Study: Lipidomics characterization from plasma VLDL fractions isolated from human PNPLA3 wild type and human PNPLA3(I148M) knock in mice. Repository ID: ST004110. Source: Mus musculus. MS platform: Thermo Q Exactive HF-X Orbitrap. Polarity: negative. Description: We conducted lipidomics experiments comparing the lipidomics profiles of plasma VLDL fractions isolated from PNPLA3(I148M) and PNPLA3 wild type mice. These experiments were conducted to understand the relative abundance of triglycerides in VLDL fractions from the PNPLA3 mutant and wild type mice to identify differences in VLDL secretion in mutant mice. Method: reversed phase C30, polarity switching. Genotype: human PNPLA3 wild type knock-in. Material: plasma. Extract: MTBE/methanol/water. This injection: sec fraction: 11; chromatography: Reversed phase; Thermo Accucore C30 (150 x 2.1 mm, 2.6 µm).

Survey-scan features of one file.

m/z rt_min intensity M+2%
543.027 23.51 3.0e5 -
248.949 23.51 2.4e5 -
249.007 23.52 3.1e5 -
813.599 23.54 3.1e5 -
555.499 23.60 1.1e6 -
724.690 23.64 2.2e5 -
248.902 23.71 8.8e5 -
427.972 23.73 4.8e5 -
249.049 23.74 7.3e5 -
597.546 23.74 2.4e5 -
224.999 23.80 2.2e5 -
248.904 23.96 6.6e5 -
249.046 23.99 9.0e5 -
723.687 23.99 4.0e5 -
248.943 23.99 3.2e5 -
248.898 24.00 7.5e5 -
249.002 24.05 2.9e5 -
527.467 24.06 1.4e6 -
556.502 24.06 5.1e5 -
611.562 24.08 7.0e5 -
502.903 24.08 3.2e5 -
248.949 24.19 2.6e5 -
222.969 24.21 2.7e5 -
569.514 24.21 2.7e5 -
528.470 24.22 5.7e5 -
457.389 24.29 2.4e5 -
584.533 24.32 4.3e5 -
230.047 24.38 6.0e5 -
248.897 24.43 5.1e5 -
485.420 24.44 3.6e5 -
248.993 24.50 5.5e5 -
499.436 24.56 9.8e5 -
249.042 24.59 7.0e5 -
249.048 24.75 8.1e5 -
249.001 24.76 2.6e5 -
640.596 24.82 3.4e5 -
249.045 24.83 8.9e5 -
248.944 24.83 3.6e5 -
248.898 24.86 8.1e5 -
249.006 24.91 3.3e5 -
248.902 24.94 8.7e5 -
248.949 24.95 2.7e5 -
557.834 25.04 4.7e5 -
248.905 25.05 4.9e5 -
797.604 25.10 3.1e5 -
230.986 25.14 3.5e5 -
248.898 25.17 7.8e5 -
583.530 25.18 9.0e5 -
550.880 25.18 2.7e5 -
500.439 25.21 4.0e5 -
229.044 25.24 8.3e6 -
249.047 25.30 6.4e5 -
257.939 25.31 5.8e5 -
251.092 25.31 5.5e5 -
343.124 25.31 3.7e5 -
287.099 25.31 3.0e5 -
249.002 25.31 2.5e5 -
299.098 25.33 7.1e5 -
201.099 25.33 4.9e5 -
231.110 25.33 4.5e5 -
329.108 25.34 1.0e7 1
215.115 25.34 4.8e6 1
261.121 25.34 3.3e6 -
367.135 25.34 6.1e5 -
588.899 25.34 5.4e5 -
386.130 25.34 3.2e5 -
656.887 25.34 3.2e5 -
397.146 25.34 2.5e5 -
299.148 25.34 2.5e5 -
316.948 25.36 2.4e6 -
452.923 25.36 1.0e6 -
427.156 25.36 8.7e5 -
313.163 25.36 5.2e5 -
359.169 25.36 5.2e5 -
375.164 25.36 3.9e5 -
415.157 25.36 3.9e5 -
443.151 25.36 3.2e5 -
724.874 25.36 2.5e5 -
272.137 25.36 2.3e5 -
343.174 25.37 8.2e5 -
457.167 25.37 8.0e5 -
389.180 25.37 6.5e5 -
362.942 25.37 5.1e5 -
227.028 25.37 4.5e5 -
378.919 25.37 3.3e5 -
294.954 25.39 6.1e5 17
310.931 25.39 4.5e5 -
362.876 25.39 4.0e5 -
371.902 25.39 2.6e5 -
296.135 25.39 2.5e5 -
226.966 25.40 1.3e6 12
242.944 25.40 8.9e5 -
299.919 25.40 4.6e5 -
303.914 25.40 2.9e5 -
254.991 25.42 5.7e5 -
248.898 25.43 4.2e5 -
352.854 25.43 3.6e5 -
225.897 25.45 4.7e5 -
236.930 25.45 2.4e5 -
249.050 25.49 3.3e5 -
